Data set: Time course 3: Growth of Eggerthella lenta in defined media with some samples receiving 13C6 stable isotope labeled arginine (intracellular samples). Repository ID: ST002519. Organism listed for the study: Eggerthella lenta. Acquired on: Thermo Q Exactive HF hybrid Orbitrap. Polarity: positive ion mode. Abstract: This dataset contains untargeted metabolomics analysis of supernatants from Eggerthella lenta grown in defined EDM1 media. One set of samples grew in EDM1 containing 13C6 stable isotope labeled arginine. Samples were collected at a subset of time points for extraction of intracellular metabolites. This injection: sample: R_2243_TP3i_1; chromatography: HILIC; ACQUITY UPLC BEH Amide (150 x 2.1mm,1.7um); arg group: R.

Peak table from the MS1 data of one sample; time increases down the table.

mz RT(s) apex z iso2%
114.9671 78 1.1e5 - -
113.7488 78 9.5e4 - -
171.1856 78 7.2e4 - -
169.1701 78 7.2e5 - -
192.1383 78 2.6e5 - -
223.1547 78 1.9e5 - -
832.5628 78 9.2e4 - -
104.0707 78 9.1e4 - -
197.1669 78 8.5e4 - -
143.1263 78 6.9e4 - -
233.1218 78 6.9e4 - -
393.2863 78 5.7e4 - -
92.0370 79 4.9e5 - -
196.1593 79 2.6e5 - -
183.9853 79 2.3e5 - -
213.2129 79 1.7e5 - -
195.9937 79 1.6e5 - -
114.4348 79 1.1e5 - -
314.8503 79 1.1e5 - -
810.5499 79 1.0e5 2 -
73.0649 79 9.4e4 - -
103.1312 79 7.3e4 - -
170.1542 79 6.8e4 - -
114.0688 79 3.3e5 - -
212.0007 79 3.1e5 - -
214.0297 79 3.0e5 - -
114.1059 79 6.0e4 - -
355.8766 80 4.6e5 - -
209.9459 80 3.0e5 - -
291.9992 80 2.7e5 - -
115.9594 80 2.1e5 - -
248.9779 80 2.0e5 - -
373.8871 80 2.0e5 - -
156.9861 80 1.7e5 - -
394.9076 80 1.5e5 1 -
165.1389 80 1.3e5 - -
408.7879 80 1.2e5 - -
140.9667 80 1.0e5 - -
294.0000 80 8.8e4 - -
229.1921 80 6.4e4 - -
339.1370 80 4.7e5 - -
464.8905 80 3.5e5 - -
208.1699 80 1.9e5 - -
115.0972 80 1.7e5 - -
180.1749 80 1.6e5 - -
501.8073 80 1.3e5 - -
170.0966 80 1.0e5 - -
159.0269 81 5.8e4 - -
214.0606 81 1.2e5 - -
94.0653 81 7.5e4 - -
303.2725 81 5.9e4 - -
213.9743 81 5.8e4 - -
200.0749 81 5.3e4 - -
96.0809 82 4.6e5 - -
90.0551 82 3.7e5 - -
327.1741 82 1.4e5 - -
449.8142 82 1.3e5 - -
144.9755 82 1.3e5 - -
309.2538 82 1.1e5 - -
107.0731 82 1.0e5 - -
177.9992 82 6.8e4 - -
105.0699 82 6.2e4 - -
326.0929 83 3.6e5 - -
275.2331 83 2.8e5 - -
74.0940 83 2.0e5 - -
328.0910 83 1.6e5 - -
400.9731 83 1.3e5 - -
74.0848 83 1.2e5 - -
99.0137 83 1.1e5 - -
87.0999 83 8.3e4 - -
220.1703 83 7.9e4 - -
196.1195 83 7.9e4 - -
74.1088 83 7.5e4 - -
78.0423 83 6.6e4 - -
119.0714 83 6.3e4 - -
151.0967 83 5.1e4 - -
233.1220 83 9.0e4 - -
73.0843 83 8.8e4 - -
356.0444 83 7.3e4 - -
285.2901 83 6.4e4 - -
98.0136 83 6.1e4 - -
239.2316 83 5.2e4 - -
174.1491 84 8.6e4 - -
316.7971 84 4.6e4 - -
214.0494 84 6.9e4 - -
141.9715 84 6.7e4 - -
136.0217 84 5.5e4 - -
104.9590 84 5.0e4 - -
120.0810 85 2.8e5 - -
213.1969 85 1.5e5 - -
154.9671 85 1.4e5 - -
330.2465 85 1.4e5 - -
141.9902 85 1.3e5 - -
184.1812 85 1.1e5 - -
183.0314 85 9.8e4 - -
153.1388 85 9.5e4 - -
170.1543 85 8.2e4 - -
184.5400 85 7.8e4 - -
289.2936 85 7.7e4 - -
140.1266 85 2.1e5 - -
